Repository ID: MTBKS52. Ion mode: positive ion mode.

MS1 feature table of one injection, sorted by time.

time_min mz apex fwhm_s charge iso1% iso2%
17.12 701.662 3.2e1 3 - - -
17.12 744.728 2.9e1 4 - - -
17.12 500.522 1.7e1 3 - - -
17.12 124.088 1.2e1 11 - - -
17.12 385.291 3.2e1 5 - - -
17.12 526.441 3.2e1 7 - - -
17.12 571.498 3.0e1 7 - - -
17.12 515.547 1.1e1 5 - - -
17.13 644.606 5.2e1 5 - - -
17.13 581.579 5.1e1 3 - - -
17.13 537.520 3.9e1 7 - - -
17.13 641.576 3.7e1 5 - - -
17.13 512.520 3.1e1 19 - - -
17.13 698.658 3.0e1 8 - - -
17.13 761.728 1.7e1 4 - - -
17.13 556.594 1.7e1 3 - - -
17.13 805.555 1.0e1 5 - - -
17.14 692.685 5.3e1 7 - - -
17.14 663.661 4.9e1 5 - - -
17.14 694.696 4.4e1 9 - - -
17.14 526.534 4.4e1 23 - - -
17.14 657.608 3.8e1 9 - - -
17.14 217.108 3.7e1 9 - - -
17.14 722.688 3.6e1 5 - - -
17.14 706.509 3.2e1 5 - - -
17.14 558.500 2.7e1 8 - - -
17.14 415.295 1.9e1 4 - - -
17.15 637.641 5.0e1 6 - - -
17.15 651.654 4.6e1 5 - - -
17.15 548.526 4.5e1 4 - - -
17.15 522.501 4.2e1 8 - - -
17.15 520.482 3.2e1 11 - - -
17.15 507.464 2.8e1 5 - - -
17.15 103.958 2.7e1 6 - - -
17.15 787.695 1.9e1 3 - - -
17.15 470.467 1.4e1 8 - - -
17.15 933.503 1.2e1 3 - - -
17.16 649.648 4.7e1 2 - - -
17.16 670.615 4.4e1 4 - - -
17.16 573.517 4.1e1 8 - - -
17.16 401.290 3.9e1 7 - - -
17.16 510.494 3.2e1 5 - - -
17.16 585.512 3.2e1 5 - - -
17.16 613.530 2.7e1 8 - - -
17.16 583.500 2.6e1 5 - - -
17.17 673.637 5.2e1 10 - - -
17.17 749.530 4.5e1 5 - - -
17.17 844.660 4.2e1 4 - - -
17.17 625.637 4.1e1 6 - - -
17.17 668.626 4.1e1 3 - - -
17.17 721.504 3.0e1 4 - - -
17.17 772.718 2.2e1 4 - - -
17.17 393.303 2.2e1 9 - - -
17.17 804.585 1.2e1 5 - - -
17.17 767.563 5.2e1 6 - - -
17.17 644.610 4.8e1 4 - - -
17.17 731.518 3.6e1 6 - - -
17.17 1347.900 2.8e1 5 - - -
17.17 509.482 2.4e1 13 - - -
17.17 226.962 1.9e1 3 - - -
17.18 688.672 5.2e1 7 - - -
17.18 721.527 4.6e1 5 - - -
17.18 441.307 3.8e1 2 - - -
17.18 546.498 3.1e1 3 - - -
17.18 740.699 3.1e1 3 - - -
17.18 845.649 3.0e1 7 - - -
17.18 685.655 2.6e1 3 - - -
17.19 385.299 4.2e1 15 - - -
17.19 703.689 2.9e1 8 - - -
17.19 544.494 1.7e1 4 - - -
17.19 500.515 1.6e1 5 - - -
17.19 513.408 1.4e1 4 - - -
17.20 684.627 4.7e1 6 - - -
17.20 510.504 3.4e1 4 - - -
17.20 523.503 3.2e1 8 - - -
17.20 583.604 2.9e1 9 - - -
17.20 556.578 2.9e1 4 - - -
17.20 543.451 1.8e1 4 - - -
17.21 672.628 5.3e1 6 - - -
17.21 548.519 4.9e1 4 - - -
17.21 691.678 4.5e1 5 - - -
17.21 683.629 3.7e1 5 - - -
17.21 526.540 2.9e1 5 - - -
17.21 102.092 2.8e1 19 - - -
17.21 112.089 2.7e1 22 - - -
17.21 570.600 2.5e1 5 - - -
17.21 505.451 2.1e1 3 - - -
17.21 533.493 2.1e1 4 - - -
17.21 906.766 1.4e1 3 - - -
17.22 663.653 5.2e1 7 - - -
17.22 617.570 5.2e1 13 - - -
17.22 563.529 4.9e1 17 - - -
17.22 498.504 2.8e1 4 - - -
17.22 415.306 2.4e1 6 - - -
17.22 776.728 2.1e1 5 - - -
17.22 514.542 1.7e1 8 - - -
17.23 553.540 4.5e1 4 - - -
17.23 615.546 4.4e1 8 - - -
17.23 487.372 4.1e1 12 - - -
17.23 586.525 3.6e1 6 - - -
17.23 736.702 3.5e1 6 - - -
17.23 555.578 2.6e1 4 - - -
17.23 685.207 2.4e1 11 - - -
17.23 410.359 1.9e1 5 - - -
17.23 549.514 4.1e1 14 - - -
17.23 730.709 3.7e1 8 - - -
17.23 724.699 3.6e1 6 - - -
17.23 508.487 3.3e1 23 - - -
17.23 559.493 2.6e1 3 - - -
17.23 482.400 2.2e1 6 - - -
17.23 226.956 2.0e1 7 - - -
17.23 394.351 1.8e1 4 - - -
17.24 565.555 4.6e1 5 - - -
17.24 567.564 4.6e1 7 - - -
17.24 710.662 4.5e1 3 - - -
17.24 419.322 4.2e1 15 - - -
17.24 445.319 3.1e1 7 - - -
17.24 720.575 3.0e1 4 - - -
17.24 391.290 2.9e1 16 - - -
17.24 129.991 2.7e1 23 - - -
17.24 421.339 2.3e1 12 - - -
17.24 625.527 2.3e1 4 - - -
17.24 715.693 2.0e1 4 - - -
17.24 527.428 1.5e1 12 - - -
17.25 654.623 4.8e1 3 - - -
17.25 575.523 4.1e1 4 - - -
17.25 571.485 3.3e1 3 - - -
17.25 762.739 2.7e1 4 - - -
17.25 705.705 2.6e1 6 - - -
17.25 558.491 2.5e1 6 - - -
17.25 774.735 2.5e1 6 - - -
17.26 548.511 5.2e1 9 - - -
17.26 401.296 4.3e1 3 - - -
17.26 546.504 3.8e1 9 - - -
17.26 738.711 3.0e1 9 - - -
17.26 521.476 2.7e1 6 - - -
17.26 529.437 2.5e1 11 - - -
17.26 542.553 2.3e1 5 - - -
17.26 699.229 1.6e1 5 - - -
17.27 706.693 5.2e1 4 - - -
17.27 600.547 4.6e1 11 - - -
17.27 560.514 4.4e1 19 - - -
17.27 537.512 3.8e1 5 - - -
17.27 718.684 3.5e1 3 - - -
17.27 545.485 3.3e1 4 - - -
17.27 573.521 3.3e1 5 - - -
17.27 473.344 2.7e1 3 - - -
17.27 619.447 2.5e1 7 - - -
17.27 665.582 2.1e1 5 - - -
17.27 698.208 2.0e1 6 - - -
17.27 719.738 1.8e1 4 - - -
17.27 686.207 1.7e1 6 - - -
17.28 599.542 4.3e1 3 - - -
17.28 641.579 3.2e1 3 - - -
17.28 625.648 3.1e1 10 - - -
17.28 506.469 2.8e1 9 - - -
17.28 525.521 2.8e1 5 - - -
17.28 371.280 2.7e1 7 - - -
17.28 597.517 2.6e1 4 - - -
17.28 577.550 5.1e1 3 - - -
17.28 673.634 5.0e1 10 - - -
17.28 722.669 3.9e1 6 - - -
17.28 561.506 3.7e1 4 - - -
17.28 441.305 3.5e1 4 - - -
17.28 613.549 3.3e1 4 - - -
17.28 265.967 2.7e1 8 - - -
17.28 505.445 2.3e1 7 - - -
17.28 507.465 2.0e1 6 - - -
17.28 528.549 1.9e1 5 - - -
17.29 631.597 5.2e1 15 - - -
17.29 443.338 4.5e1 7 - - -
17.29 399.314 4.3e1 3 - - -
17.29 146.983 4.2e1 12 - - -
17.29 273.168 2.4e1 7 - - -
17.29 466.419 2.0e1 5 - - -
17.29 366.319 2.0e1 6 - - -
17.29 147.937 1.8e1 7 - - -
17.29 420.314 1.3e1 4 - - -
17.30 677.656 5.1e1 6 - - -
17.30 656.612 4.9e1 16 - - -
17.30 655.591 4.8e1 6 - - -
17.30 768.730 1.4e1 6 - - -
17.30 605.425 1.1e1 4 - - -
17.31 524.517 4.8e1 31 - - -
17.31 639.552 2.9e1 3 - - -
17.31 465.407 1.9e1 7 - - -
17.31 408.374 1.6e1 5 - - -
17.31 513.398 1.4e1 6 - - -
17.32 601.540 5.3e1 22 - - -
17.32 551.532 5.3e1 7 - - -
17.32 581.582 5.1e1 14 - - -
17.32 643.590 5.0e1 28 - - -
17.32 547.491 2.9e1 5 - - -
17.32 766.734 2.7e1 4 - - -
17.32 693.494 1.6e1 3 - - -
17.33 629.569 4.4e1 13 - - -
17.33 544.490 2.6e1 4 - - -
17.33 503.427 1.6e1 7 - - -
17.33 516.442 1.4e1 4 - - -
17.33 396.331 1.0e1 3 - - -
